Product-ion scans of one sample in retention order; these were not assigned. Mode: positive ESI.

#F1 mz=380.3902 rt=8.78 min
111.1179: 19 / 124.0842: 73 / 146.1016: 46 / 170.1028: 100 / 173.1162: 60 / 175.0110: 70 / 185.0935: 64 / 215.1307: 62 / 239.1813: 78 / 242.1990: 73 / 242.2542: 62 / 245.1911: 57 / 269.2252: 48 / 282.2717: 49 / 297.2359: 92 / 325.2027: 35 / 375.8770: 78

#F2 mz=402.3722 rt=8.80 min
105.0715: 13 / 122.0817: 14 / 122.0951: 16 / 157.1100: 12 / 163.0684: 12 / 193.0989: 8 / 213.1266: 17 / 263.1258: 12 / 269.2129: 13 / 273.2155: 11 / 383.3284: 12 / 384.3469: 12 / 385.2365: 6 / 400.1976: 4 / 400.2479: 17 / 400.2970: 29 / 400.3614: 5 / 402.3777: 100

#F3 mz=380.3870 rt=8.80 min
107.0849: 20 / 171.0923: 16 / 181.1580: 13 / 184.1690: 7 / 227.1886: 12 / 231.2110: 12 / 233.1933: 21 / 239.1793: 19 / 249.1406: 14 / 259.0982: 11 / 259.2029: 10 / 282.2537: 10 / 293.2903: 14 / 326.3181: 11 / 361.1609: 14 / 363.3298: 7 / 378.2973: 15 / 380.3866: 100

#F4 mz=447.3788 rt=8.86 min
121.0733: 14 / 139.0786: 12 / 153.0698: 19 / 159.1161: 24 / 174.0233: 15 / 179.0631: 19 / 181.0813: 15 / 233.1810: 13 / 236.2431: 15 / 256.1540: 14 / 334.0717: 13 / 371.3102: 13 / 413.3694: 15 / 429.3660: 16 / 431.3458: 14 / 445.2333: 100 / 445.3593: 20 / 447.3730: 83

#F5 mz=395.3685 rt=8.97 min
91.0625: 18 / 95.0828: 20 / 131.0539: 12 / 133.1024: 17 / 159.1190: 35 / 195.1261: 17 / 206.1951: 14 / 255.1262: 17 / 271.2288: 12 / 305.2089: 14 / 311.2808: 17 / 317.2875: 15 / 351.2878: 16 / 357.1627: 16 / 377.3239: 24 / 393.3162: 16 / 393.3517: 12 / 395.3651: 100

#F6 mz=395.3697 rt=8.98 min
85.1026: 9 / 95.0891: 10 / 109.0607: 8 / 109.0941: 10 / 111.1158: 10 / 125.1316: 15 / 139.1516: 15 / 157.0833: 12 / 161.1014: 13 / 169.1045: 10 / 215.1065: 8 / 228.1853: 9 / 285.1870: 10 / 337.1134: 15 / 338.0662: 9 / 377.3277: 13 / 379.1826: 10 / 395.3662: 100

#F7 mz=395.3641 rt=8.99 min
83.0903: 16 / 99.0813: 13 / 145.0975: 27 / 149.1336: 12 / 159.1148: 11 / 163.1460: 18 / 173.1199: 14 / 175.1470: 19 / 227.1423: 12 / 248.2026: 12 / 255.1826: 12 / 261.1059: 11 / 262.2376: 16 / 289.2816: 11 / 295.2654: 11 / 377.2838: 13 / 393.2135: 11 / 395.3699: 100

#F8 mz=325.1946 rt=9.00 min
124.0869: 12 / 128.0239: 4 / 178.1135: 9 / 210.1556: 10 / 213.0432: 6 / 254.2157: 10 / 256.2641: 7 / 307.2046: 9 / 309.2139: 5 / 323.1964: 5 / 323.3130: 8 / 325.1968: 100

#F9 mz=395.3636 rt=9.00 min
113.1367: 21 / 133.0754: 14 / 137.1425: 13 / 145.1004: 15 / 159.1141: 23 / 199.1362: 14 / 217.1078: 10 / 227.1957: 14 / 229.1436: 10 / 284.2821: 14 / 295.1559: 11 / 298.2582: 9 / 337.1053: 16 / 377.3138: 16 / 393.2402: 9 / 393.3039: 17 / 393.3674: 10 / 395.3682: 100

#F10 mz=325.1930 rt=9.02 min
137.0044: 15 / 180.1059: 10 / 183.1499: 8 / 207.1283: 5 / 269.1483: 8 / 277.2424: 11 / 323.1771: 8 / 325.1939: 100

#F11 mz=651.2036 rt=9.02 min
95.0531: 4 / 121.0980: 5 / 170.1204: 5 / 240.1986: 9 / 257.1333: 5 / 293.1736: 4 / 293.1948: 5 / 310.1790: 5 / 337.0447: 9 / 337.1019: 100 / 338.1046: 29 / 339.0789: 5 / 396.2438: 4 / 411.2523: 5 / 411.3539: 12 / 581.4619: 5 / 649.4436: 8 / 649.4895: 11

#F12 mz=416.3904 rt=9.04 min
95.0656: 3 / 95.0868: 10 / 105.0718: 22 / 151.1340: 8 / 153.0267: 25 / 153.0525: 26 / 174.1335: 6 / 191.1439: 12 / 195.1023: 5 / 206.9633: 3 / 272.1537: 11 / 279.1690: 7 / 363.2917: 8 / 373.3449: 8 / 407.9158: 4 / 414.2647: 8 / 416.3885: 100

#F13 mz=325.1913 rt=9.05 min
95.0822: 100 / 149.0523: 91 / 156.0146: 68 / 269.1182: 54 / 283.2740: 54 / 323.2201: 47

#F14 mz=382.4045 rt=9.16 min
95.0823: 3 / 121.1045: 3 / 124.0823: 3 / 144.1310: 3 / 149.1053: 4 / 161.0914: 3 / 175.0758: 7 / 175.1104: 3 / 177.1665: 4 / 185.1295: 3 / 247.2316: 10 / 248.2020: 3 / 248.2429: 3 / 275.2693: 3 / 312.3184: 14 / 313.3325: 4 / 333.3172: 3 / 382.4032: 100

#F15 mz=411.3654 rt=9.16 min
123.0988: 16 / 124.9101: 24 / 217.1823: 8 / 219.1693: 34 / 313.2225: 10 / 351.2788: 8 / 393.3533: 14 / 393.4181: 16 / 395.3762: 16 / 409.3846: 15 / 411.3681: 100

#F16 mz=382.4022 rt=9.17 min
109.0989: 3 / 121.9936: 2 / 149.0695: 3 / 161.0766: 2 / 163.1169: 4 / 165.1627: 2 / 172.1160: 2 / 187.1488: 2 / 191.1811: 3 / 239.1442: 3 / 247.2443: 5 / 250.0427: 2 / 288.2469: 2 / 312.3213: 13 / 313.2424: 2 / 362.2771: 4 / 380.3709: 3 / 382.4017: 100

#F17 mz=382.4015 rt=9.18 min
109.1012: 3 / 128.8832: 4 / 159.1120: 4 / 212.1128: 4 / 224.1404: 5 / 228.2404: 4 / 243.2067: 4 / 247.2413: 7 / 252.2729: 3 / 295.2405: 5 / 312.3235: 6 / 312.3446: 7 / 321.0439: 4 / 325.1418: 6 / 338.3202: 6 / 338.3604: 3 / 380.3994: 3 / 382.4040: 100

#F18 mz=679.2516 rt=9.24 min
186.1148: 3 / 240.2021: 4 / 283.2600: 6 / 337.1074: 51 / 338.1099: 10 / 361.2525: 3 / 365.0640: 9 / 365.1341: 100 / 366.1119: 6 / 366.1391: 7 / 367.1393: 8 / 377.2147: 3 / 381.2311: 3 / 396.3026: 5 / 421.2511: 3 / 676.5295: 7 / 676.5997: 3 / 677.4364: 3

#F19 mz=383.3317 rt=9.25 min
148.1096: 82 / 173.0924: 56 / 175.1035: 39 / 200.1177: 68 / 225.1636: 65 / 271.2462: 72 / 302.1918: 19 / 319.2991: 71 / 338.2481: 75 / 338.3415: 46 / 349.2133: 74 / 380.8518: 85 / 381.1030: 100

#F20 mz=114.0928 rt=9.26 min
104.9618: 23 / 114.0905: 100

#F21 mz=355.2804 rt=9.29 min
127.0887: 5 / 170.1319: 15 / 268.2173: 12 / 287.1330: 10 / 352.1852: 14 / 353.2652: 8 / 353.3664: 12 / 355.2776: 100

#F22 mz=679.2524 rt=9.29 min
138.0982: 3 / 211.1282: 2 / 240.1910: 4 / 251.1814: 3 / 289.1708: 3 / 307.2577: 3 / 337.0997: 37 / 338.0596: 6 / 338.0980: 7 / 365.0327: 3 / 365.1350: 100 / 366.0958: 4 / 366.1401: 16 / 367.1291: 3 / 384.2334: 4 / 463.2281: 3 / 663.5648: 3 / 677.5256: 3

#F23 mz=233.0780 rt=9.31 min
186.1012: 11 / 233.0778: 100

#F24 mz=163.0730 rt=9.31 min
105.0215: 16 / 163.0763: 100

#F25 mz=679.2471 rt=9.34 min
93.0692: 3 / 121.0909: 2 / 190.0912: 3 / 240.2002: 3 / 267.2132: 2 / 283.2707: 4 / 337.1057: 39 / 338.1070: 7 / 339.1297: 2 / 364.8918: 3 / 365.0413: 7 / 365.1326: 100 / 366.1353: 23 / 367.1394: 5 / 377.3360: 3 / 663.5212: 3 / 676.5778: 4 / 677.5233: 5

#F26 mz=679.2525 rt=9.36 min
105.0661: 3 / 133.0790: 3 / 226.2333: 3 / 267.1239: 3 / 283.2663: 6 / 336.9632: 3 / 337.0100: 3 / 337.1053: 35 / 338.1092: 7 / 365.1347: 100 / 366.0600: 5 / 366.1360: 22 / 645.4216: 3 / 676.4648: 3 / 676.6499: 2 / 677.3918: 3 / 677.4899: 6 / 677.5193: 5

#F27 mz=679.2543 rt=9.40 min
197.1792: 3 / 213.1659: 3 / 253.1067: 3 / 283.1925: 3 / 283.2657: 4 / 320.1554: 3 / 337.0402: 3 / 337.1043: 49 / 338.1030: 3 / 365.1367: 100 / 366.1407: 23 / 367.1288: 3 / 432.1406: 3 / 531.4107: 3 / 641.5552: 3 / 677.4977: 5 / 677.5453: 7 / 677.6307: 4

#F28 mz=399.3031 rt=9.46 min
121.1028: 8 / 148.0762: 10 / 177.1560: 10 / 178.1525: 3 / 215.0164: 12 / 397.3002: 18 / 397.3376: 72 / 397.4281: 7 / 399.3034: 100

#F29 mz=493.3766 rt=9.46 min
230.1217: 83 / 251.2011: 88 / 269.1447: 66 / 327.9262: 56 / 351.2271: 44 / 353.0776: 56 / 365.1361: 66 / 368.6658: 76 / 381.2430: 100 / 397.3194: 46 / 491.4153: 61

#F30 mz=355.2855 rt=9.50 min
103.0781: 93 / 181.0734: 64 / 239.1490: 49 / 294.9956: 51 / 298.1386: 100 / 298.2223: 18 / 318.2275: 69 / 353.1685: 58 / 353.2130: 84

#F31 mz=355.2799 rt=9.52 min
237.1507: 6 / 279.2335: 12 / 293.1941: 7 / 300.1774: 4 / 351.9454: 5 / 353.2243: 6 / 353.2826: 8 / 353.3627: 10 / 355.2816: 100

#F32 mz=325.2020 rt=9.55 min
124.0866: 65 / 127.0619: 50 / 169.1163: 100 / 265.1127: 69 / 267.1320: 82 / 279.9008: 68 / 323.1411: 76 / 323.1808: 87

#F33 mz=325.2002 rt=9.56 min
269.1356: 100 / 272.0176: 36

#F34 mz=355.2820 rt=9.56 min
239.1515: 23 / 239.2390: 19 / 279.2269: 20 / 310.3262: 26 / 355.2820: 100

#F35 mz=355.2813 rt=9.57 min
97.0997: 12 / 149.0306: 11 / 237.0830: 8 / 299.1415: 12 / 355.2823: 100

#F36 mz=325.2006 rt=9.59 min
81.0155: 7 / 216.8937: 7 / 256.2583: 8 / 265.1443: 5 / 269.1401: 11 / 270.1432: 8 / 280.2265: 2 / 309.0386: 6 / 323.3274: 6 / 325.1993: 100

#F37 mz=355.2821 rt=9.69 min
353.2635: 7 / 353.3715: 8 / 355.2810: 100

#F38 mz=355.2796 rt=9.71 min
127.1133: 14 / 277.1440: 11 / 327.0084: 9 / 355.2831: 100

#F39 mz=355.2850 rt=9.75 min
219.1870: 11 / 238.0909: 10 / 295.2284: 7 / 311.1721: 7 / 321.1627: 9 / 353.2357: 7 / 355.2817: 100

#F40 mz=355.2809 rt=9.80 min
325.0516: 15 / 351.9277: 4 / 353.2279: 21 / 353.2808: 5 / 355.2835: 100

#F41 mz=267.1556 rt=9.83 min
255.4884: 4 / 267.1548: 100

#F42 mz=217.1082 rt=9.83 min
118.0811: 9 / 170.1520: 14 / 175.9650: 9 / 217.1076: 100

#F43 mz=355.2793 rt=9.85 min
217.0367: 9 / 336.3048: 12 / 351.7163: 2 / 353.1664: 4 / 355.2833: 100

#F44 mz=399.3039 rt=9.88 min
125.1396: 5 / 243.2120: 3 / 261.0582: 6 / 337.0647: 8 / 337.0963: 6 / 338.1051: 9 / 339.0723: 4 / 341.2021: 3 / 341.2136: 4 / 393.4198: 5 / 396.7890: 3 / 397.1523: 3 / 397.2583: 5 / 397.3667: 7 / 399.3098: 100

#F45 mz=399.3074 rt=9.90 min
82.9409: 6 / 173.0816: 8 / 199.0769: 12 / 223.0961: 11 / 239.0890: 10 / 313.0169: 8 / 337.0992: 6 / 339.6548: 7 / 351.2266: 6 / 356.8885: 7 / 379.2683: 5 / 397.1992: 8 / 397.3323: 7 / 399.3039: 100

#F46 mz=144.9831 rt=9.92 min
103.9580: 17 / 121.9671: 100 / 122.9711: 7 / 123.9653: 4 / 131.9597: 8 / 131.9700: 9 / 144.9809: 59

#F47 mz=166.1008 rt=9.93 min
107.0599: 18 / 124.0545: 8 / 124.0883: 16 / 124.9586: 10 / 125.0329: 10 / 125.0891: 13 / 148.0895: 17 / 166.1046: 100

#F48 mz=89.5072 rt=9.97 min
77.9962: 15 / 86.0085: 6 / 87.0042: 100 / 87.1041: 5 / 87.9714: 14

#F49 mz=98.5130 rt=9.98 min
74.9344: 70 / 86.9835: 79 / 87.0044: 83 / 95.0207: 100 / 96.0685: 59

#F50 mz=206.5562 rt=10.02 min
84.9599: 11 / 105.0306: 100 / 106.0348: 9 / 119.0069: 15 / 125.9894: 55 / 143.9839: 16 / 143.9999: 16 / 162.0100: 42 / 162.9121: 9 / 167.0193: 10 / 171.9951: 10 / 180.0247: 14 / 184.1368: 12 / 195.0485: 15 / 197.0148: 9 / 200.9638: 11 / 200.9961: 12 / 204.9727: 11

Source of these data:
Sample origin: Homo sapiens
Mass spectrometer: maXis
Clinical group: deceased
Material: skin swab
Method: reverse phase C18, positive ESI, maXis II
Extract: 80% methanol
Treatment: decomposition of donor body outdoors
Project: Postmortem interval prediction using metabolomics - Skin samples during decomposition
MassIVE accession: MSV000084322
